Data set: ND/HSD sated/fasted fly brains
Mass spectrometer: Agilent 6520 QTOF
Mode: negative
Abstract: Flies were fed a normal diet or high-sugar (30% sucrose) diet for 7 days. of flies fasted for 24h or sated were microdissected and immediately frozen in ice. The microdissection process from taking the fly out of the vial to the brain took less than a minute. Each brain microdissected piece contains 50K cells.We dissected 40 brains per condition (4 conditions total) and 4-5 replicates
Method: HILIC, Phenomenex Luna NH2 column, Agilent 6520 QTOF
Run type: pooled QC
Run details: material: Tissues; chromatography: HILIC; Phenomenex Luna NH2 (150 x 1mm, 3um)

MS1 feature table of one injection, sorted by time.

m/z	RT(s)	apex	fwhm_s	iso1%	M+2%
622.823	1625	1.4e3	56	-	-
699.797	1625	1.1e3	92	-	-
551.817	1625	1.1e3	58	-	-
198.954	1625	9.4e2	48	-	-
492.797	1625	7.5e2	7	-	-
356.850	1625	7.4e2	18	-	-
520.848	1626	2.3e3	152	-	-
353.858	1626	2.0e3	63	-	-
501.839	1626	1.7e3	124	-	-
339.896	1626	1.7e3	11	-	-
275.882	1626	1.3e3	19	-	-
683.790	1626	1.1e3	23	-	-
623.828	1626	9.3e2	10	-	-
340.894	1626	9.2e2	73	-	-
762.764	1626	8.1e2	98	-	-
206.998	1626	7.7e2	12	-	-
343.997	1626	7.3e2	11	-	-
655.793	1627	1.6e3	249	-	-
516.807	1627	9.7e2	8	-	-
399.863	1628	1.8e3	22	-	-
208.069	1628	1.3e3	9	-	-
354.957	1628	8.5e2	28	-	-
314.025	1629	2.3e3	8	38	-
416.268	1629	1.4e3	35	-	-
559.809	1629	1.0e3	43	-	-
422.863	1629	7.6e2	15	-	-
701.798	1629	7.3e2	24	-	-
293.045	1629	7.2e2	16	-	-
372.866	1630	2.0e3	67	-	-
345.010	1630	9.0e2	40	-	-
283.264	1630	8.2e2	15	-	-
726.789	1630	7.8e2	78	-	-
320.887	1630	7.7e2	59	-	-
168.964	1631	1.1e3	58	-	-
491.801	1631	8.8e2	68	-	-
435.078	1631	8.7e2	13	-	-
252.923	1631	7.2e2	25	-	-
441.875	1632	2.4e3	6	-	-
502.838	1632	1.4e3	56	-	-
226.009	1632	1.0e3	4	-	-
581.814	1632	9.8e2	40	-	-
330.990	1632	9.1e2	9	-	-
516.854	1632	8.7e2	7	-	-
212.918	1632	8.4e2	10	-	-
358.884	1632	8.2e2	10	-	-
521.845	1632	8.1e2	101	-	-
477.840	1633	1.9e3	254	-	-
235.181	1633	1.4e3	14	-	-
177.040	1633	9.8e2	56	-	-
275.106	1633	8.5e2	37	-	-
275.880	1634	1.4e3	23	-	-
477.289	1634	1.2e3	9	-	-
196.903	1635	1.8e3	7	-	-
312.984	1635	1.3e3	17	-	-
595.799	1635	1.0e3	12	-	-
362.897	1635	8.2e2	31	-	-
413.876	1636	2.1e3	6	-	-
314.898	1637	1.4e3	20	-	-
233.042	1637	1.2e3	7	-	-
317.892	1637	1.0e3	67	-	-
176.978	1637	8.1e2	14	-	-
561.820	1637	7.6e2	21	-	-
212.913	1638	9.2e2	7	-	-
193.055	1638	8.5e2	22	-	-
915.729	1638	7.3e2	12	-	-
455.835	1639	2.3e3	180	-	-
186.974	1639	2.2e3	143	-	-
915.062	1639	1.1e3	9	22	-
914.387	1639	1.0e3	9	-	-
505.324	1639	8.5e2	5	-	-
380.971	1639	8.4e2	13	-	-
923.730	1640	2.4e3	12	146	-
925.068	1640	1.7e3	7	-	-
617.420	1640	7.9e2	4	51	-
354.950	1641	7.4e2	11	-	-
374.855	1642	1.0e3	47	-	-
934.418	1642	7.5e2	19	-	-
157.124	1643	1.4e3	38	-	-
174.060	1643	1.3e3	81	-	-
693.453	1643	7.6e2	11	69	-
933.076	1644	1.3e3	7	109	-
116.996	1644	1.0e3	16	-	-
434.971	1644	1.0e3	68	39	-
749.440	1644	8.0e2	8	-	-
929.392	1644	7.7e2	11	78	-
774.435	1644	7.2e2	12	-	-
851.419	1645	2.3e3	11	58	-
235.181	1645	1.7e3	37	-	-
281.248	1645	1.6e3	21	-	-
212.914	1645	1.3e3	12	-	-
669.448	1645	1.1e3	10	-	-
691.977	1645	1.1e3	101	-	-
227.200	1645	1.0e3	21	-	-
441.871	1646	2.4e3	36	-	-
157.121	1646	1.7e3	12	-	-
933.748	1646	1.5e3	10	-	-
671.464	1646	1.5e3	10	42	-
253.022	1646	1.4e3	18	-	-
827.421	1646	1.3e3	11	46	-
640.779	1646	1.1e3	7	-	-
934.082	1646	9.2e2	12	-	-
152.931	1646	8.8e2	45	-	-
397.041	1646	8.2e2	14	-	-
241.218	1646	8.0e2	16	-	-
672.753	1646	7.2e2	69	-	-
265.149	1646	7.0e2	15	-	-
399.863	1647	1.6e3	113	-	-
560.807	1647	1.5e3	195	-	-
775.454	1647	1.4e3	11	55	-
150.935	1647	1.1e3	5	-	-
623.821	1647	9.9e2	28	-	-
801.404	1647	9.2e2	6	-	-
773.440	1647	8.9e2	7	-	-
698.480	1648	1.7e3	8	-	-
622.823	1648	1.4e3	102	-	-
122.032	1648	1.2e3	19	-	-
209.934	1648	1.2e3	55	-	-
319.885	1648	1.1e3	9	-	-
931.412	1648	1.1e3	14	64	-
829.437	1648	1.0e3	8	72	-
247.045	1648	9.6e2	18	-	-
855.447	1649	1.7e3	12	-	-
595.792	1649	1.3e3	16	-	-
270.935	1649	1.1e3	20	-	-
644.500	1649	1.0e3	8	-	-
120.037	1649	8.2e2	21	-	-
699.494	1650	2.2e3	10	-	-
293.178	1650	1.7e3	6	-	-
673.481	1650	1.2e3	11	70	-
152.930	1650	8.9e2	23	-	-
459.829	1650	7.4e2	55	-	-
192.903	1651	2.1e3	147	-	-
478.837	1651	1.1e3	45	-	-
272.881	1651	9.8e2	56	-	-
332.908	1651	9.0e2	17	-	-
400.861	1651	9.0e2	90	-	-
134.973	1651	9.0e2	42	-	-
598.820	1651	8.1e2	56	-	-
416.273	1651	7.8e2	19	-	-
543.848	1651	7.7e2	44	-	-
313.904	1652	1.3e3	64	-	-
193.057	1652	1.1e3	21	-	-
312.983	1652	1.1e3	20	-	-
325.182	1652	1.0e3	10	-	-
856.449	1652	8.8e2	10	-	-
553.275	1652	8.1e2	8	-	-
550.765	1652	7.8e2	7	-	-
284.269	1652	7.7e2	10	-	-
700.497	1653	7.5e2	11	-	-
631.255	1654	1.4e3	8	62	-
499.842	1655	2.0e3	222	-	-
475.300	1655	1.6e3	12	30	-
337.064	1655	9.5e2	15	-	-
208.070	1656	1.7e3	63	-	-
550.771	1656	8.0e2	17	-	-
597.815	1656	8.0e2	10	-	-
285.048	1657	1.7e3	61	-	-
604.818	1657	7.6e2	8	-	-
479.326	1657	7.6e2	7	-	-
213.015	1658	2.1e3	7	31	-
537.806	1658	1.2e3	99	-	-
114.926	1658	1.0e3	66	-	-
551.820	1658	9.4e2	21	-	-
275.881	1658	7.5e2	8	-	-
194.938	1659	2.1e3	10	-	-
612.786	1659	1.4e3	121	-	-
209.071	1659	7.9e2	14	-	-
630.793	1660	8.9e2	48	61	-
544.842	1660	8.6e2	16	-	-
175.956	1660	7.2e2	38	-	-
690.765	1660	7.2e2	48	-	-
594.776	1661	2.3e3	401	-	-
379.909	1661	1.4e3	63	-	-
364.890	1661	1.4e3	161	-	-
213.011	1661	1.0e3	8	-	-
640.786	1663	8.8e2	24	-	-
198.953	1663	7.7e2	9	-	-
597.823	1664	8.3e2	24	-	-
212.915	1666	9.0e2	19	-	-
516.798	1667	8.8e2	17	-	-
381.903	1667	7.1e2	59	-	-
177.038	1669	1.1e3	12	-	-
984.001	1669	8.3e2	17	-	-
459.828	1669	7.9e2	80	-	-
413.824	1670	1.6e3	8	-	-
330.910	1671	1.1e3	13	-	-
176.931	1671	9.3e2	24	-	-
317.891	1671	8.1e2	58	-	-
122.033	1672	1.0e3	49	-	-
270.938	1672	9.6e2	15	-	-
275.881	1672	8.9e2	10	-	-
150.940	1674	9.4e2	14	-	-
194.937	1675	1.9e3	11	-	-
194.902	1675	1.2e3	6	-	-
233.041	1675	9.2e2	19	-	-
254.908	1675	8.4e2	8	-	-
697.469	1677	1.1e3	13	61	-
313.907	1677	8.9e2	37	-	-
658.784	1677	8.2e2	11	-	-
621.824	1677	7.7e2	74	-	-
332.906	1677	7.4e2	8	-	-
196.994	1677	7.0e2	12	-	-
171.138	1679	1.1e3	43	-	-
810.460	1679	1.0e3	24	-	-
724.984	1679	7.6e2	6	47	-
196.905	1680	1.3e3	45	-	-
312.982	1680	8.8e2	15	-	-
797.454	1681	7.6e2	43	90	-
723.480	1683	2.2e3	38	-	-
639.781	1684	1.0e3	28	-	-
597.823	1684	7.6e2	9	-	-
235.183	1685	1.3e3	20	-	-
413.824	1686	1.6e3	9	-	-
724.483	1686	1.5e3	41	-	-
152.931	1686	7.3e2	32	-	-
364.894	1687	1.4e3	16	-	-
810.962	1687	8.6e2	43	103	-
166.025	1687	7.5e2	28	-	-
114.929	1687	7.4e2	13	-	-
723.983	1688	1.7e3	58	82	-
697.464	1688	9.0e2	7	-	-
276.929	1688	8.9e2	7	-	-
285.050	1689	1.5e3	11	-	-
613.785	1689	8.7e2	44	-	-
337.064	1689	7.7e2	18	-	-
366.885	1689	7.0e2	7	-	-
330.915	1690	1.4e3	23	-	-
291.085	1690	1.1e3	34	-	-
724.990	1690	9.4e2	21	-	-
209.935	1690	8.2e2	16	-	-
596.808	1691	1.2e3	14	-	-
137.937	1691	1.1e3	71	-	-
247.048	1691	9.5e2	30	-	-
710.472	1692	1.6e3	74	92	-
478.838	1692	9.3e2	26	-	-
233.045	1692	9.2e2	34	-	-
168.962	1693	8.5e2	32	-	-
502.837	1695	1.1e3	59	-	-
432.836	1695	7.4e2	24	-	-
697.474	1695	7.2e2	25	-	-
314.901	1696	1.3e3	51	-	-
468.239	1698	1.7e3	24	59	-
330.987	1698	9.1e2	48	-	-
120.038	1698	8.0e2	32	-	-
318.888	1699	2.3e3	82	-	-
937.483	1699	1.2e3	21	51	-
983.996	1699	9.5e2	16	-	-
810.466	1699	7.5e2	12	-	-
194.937	1700	1.9e3	42	-	-
400.862	1700	7.5e2	23	-	-
198.955	1700	7.1e2	27	-	-
413.874	1701	1.9e3	24	-	-
379.909	1701	1.2e3	83	-	-
595.798	1701	8.9e2	13	-	-
551.816	1703	7.6e2	29	-	-
469.247	1704	1.5e3	40	64	-
253.020	1704	1.4e3	46	-	-
655.800	1704	1.1e3	13	-	-
337.058	1704	7.7e2	9	-	-
413.824	1705	1.5e3	24	-	-
143.107	1705	1.3e3	13	-	-
138.934	1705	1.0e3	7	-	-
939.504	1705	9.4e2	13	-	-
249.020	1705	9.0e2	6	-	-
171.102	1705	7.8e2	7	-	-
194.933	1706	1.8e3	7	-	-
596.814	1706	1.4e3	36	-	-
150.936	1706	1.3e3	26	-	-
174.059	1706	9.7e2	41	-	-
254.904	1706	8.6e2	28	-	-
195.033	1706	8.2e2	9	-	-
225.011	1706	7.9e2	15	-	-
683.789	1706	7.8e2	71	-	-
807.994	1706	7.3e2	39	-	-
810.456	1706	7.2e2	11	-	-
293.891	1707	2.2e3	69	-	-
212.915	1707	1.0e3	60	-	-
227.201	1708	8.0e2	32	-	-
209.935	1708	7.4e2	20	-	-
804.768	1708	7.2e2	39	-	-
544.850	1710	7.3e2	18	-	-
357.996	1710	7.0e2	16	-	-
983.992	1711	9.3e2	16	-	-
337.063	1711	7.3e2	11	-	-
141.016	1711	7.3e2	42	-	-
171.138	1712	1.2e3	27	-	-
209.067	1712	7.9e2	30	-	-
639.785	1713	1.1e3	66	-	-
354.854	1714	1.3e3	58	-	-
235.181	1714	1.2e3	38	-	-
544.840	1714	8.2e2	5	-	-
176.931	1716	7.7e2	8	-	-
271.084	1716	7.6e2	21	-	-
171.140	1717	1.4e3	6	-	-
177.041	1717	1.2e3	63	-	-
247.050	1717	9.1e2	7	-	-
195.036	1717	7.0e2	14	-	-
287.912	1718	1.1e3	68	-	-
939.501	1719	9.0e2	24	-	-
640.781	1720	7.7e2	103	-	-
174.059	1721	8.9e2	43	-	-
193.054	1722	1.4e3	95	-	-
171.137	1722	1.2e3	30	-	-
152.930	1722	8.6e2	16	-	-
430.834	1723	1.6e3	62	-	-
233.043	1723	8.7e2	9	-	-
595.803	1723	7.6e2	12	-	-
294.888	1724	1.8e3	19	-	-
196.902	1724	1.3e3	6	-	-
209.936	1725	8.7e2	7	-	-
195.033	1725	7.1e2	11	-	-
257.927	1729	1.9e3	13	-	-
478.837	1729	1.0e3	65	-	-
710.974	1729	1.0e3	37	-	-
494.946	1729	6.9e2	34	-	-
596.810	1730	1.1e3	8	-	-
196.907	1730	1.0e3	10	-	-
339.895	1730	9.6e2	26	-	-
208.070	1732	1.8e3	75	-	-
314.904	1733	9.4e2	9	-	-
637.785	1733	8.3e2	24	-	-
285.098	1734	1.8e3	110	-	-
272.881	1734	1.2e3	40	-	-
434.968	1734	8.4e2	8	40	-
152.931	1734	8.2e2	21	-	-
417.075	1735	8.9e2	46	-	-
168.964	1735	7.8e2	74	-	-
538.947	1736	7.7e2	65	-	-
413.824	1737	1.4e3	27	-	-
173.076	1737	1.1e3	49	-	-
196.904	1737	9.7e2	8	-	-
700.799	1738	1.0e3	91	-	-
312.986	1739	8.4e2	10	-	-
516.817	1739	7.7e2	14	-	-
276.930	1739	7.5e2	31	-	-
254.906	1740	7.6e2	49	-	-
554.816	1741	8.6e2	31	-	-
596.809	1742	9.1e2	4	-	-
272.881	1742	8.5e2	16	-	-
810.461	1742	7.3e2	49	120	-
294.890	1743	1.7e3	56	-	-
345.013	1743	8.4e2	33	-	-
258.036	1743	7.8e2	12	-	-
311.907	1744	1.2e3	21	-	-
233.048	1744	1.2e3	11	-	-
430.831	1745	1.6e3	8	-	-
247.045	1745	1.3e3	49	-	-
595.788	1745	7.3e2	17	-	-
177.041	1746	1.2e3	33	-	-
434.973	1746	1.1e3	24	-	-
372.866	1746	9.3e2	28	-	-
270.883	1747	1.8e3	10	-	-
596.822	1747	1.1e3	6	-	-
330.988	1747	7.9e2	27	-	-
520.848	1748	1.4e3	92	-	-
314.902	1748	1.1e3	29	-	-
1034.989	1748	1.0e3	79	-	-
235.182	1749	1.3e3	54	-	-
435.084	1750	2.0e3	98	-	-
520.851	1750	1.3e3	10	-	-
212.918	1750	7.9e2	32	-	-
171.138	1751	1.1e3	39	-	-
247.051	1751	8.3e2	9	-	-
434.099	1751	7.3e2	38	-	-
209.069	1752	1.0e3	114	-	-
199.169	1752	9.7e2	10	-	-
270.879	1754	1.8e3	8	-	-
312.986	1754	9.7e2	11	-	-
275.879	1754	7.2e2	15	-	-
441.872	1755	1.3e3	38	-	-
723.982	1755	1.2e3	107	-	-
501.838	1756	1.1e3	31	-	-
657.792	1756	1.1e3	61	-	-
356.994	1757	1.6e3	174	-	-
115.076	1757	1.0e3	71	-	-
249.025	1758	9.0e2	8	-	-
212.912	1759	7.4e2	12	-	-
194.937	1760	1.6e3	18	-	-
285.097	1761	1.8e3	20	-	-
253.023	1761	9.6e2	7	-	-
379.905	1762	7.5e2	30	-	-
120.037	1763	1.1e3	21	-	-
596.807	1763	8.6e2	4	-	-
637.784	1763	7.2e2	25	-	-
174.060	1764	7.6e2	14	-	-
311.909	1765	9.5e2	22	-	-
413.823	1765	9.3e2	5	-	-
358.884	1765	7.8e2	15	-	-
196.903	1766	1.1e3	38	-	-
413.875	1766	1.0e3	7	-	-
358.877	1766	9.5e2	31	-	-
233.045	1766	8.6e2	64	-	-
380.903	1767	1.1e3	8	-	-
314.897	1767	8.8e2	13	-	-
502.838	1767	7.8e2	41	-	-
150.939	1768	8.1e2	20	-	-
441.867	1770	1.1e3	6	-	-
249.024	1770	8.0e2	7	-	-
431.833	1770	7.3e2	31	-	-
399.863	1771	1.0e3	56	-	-
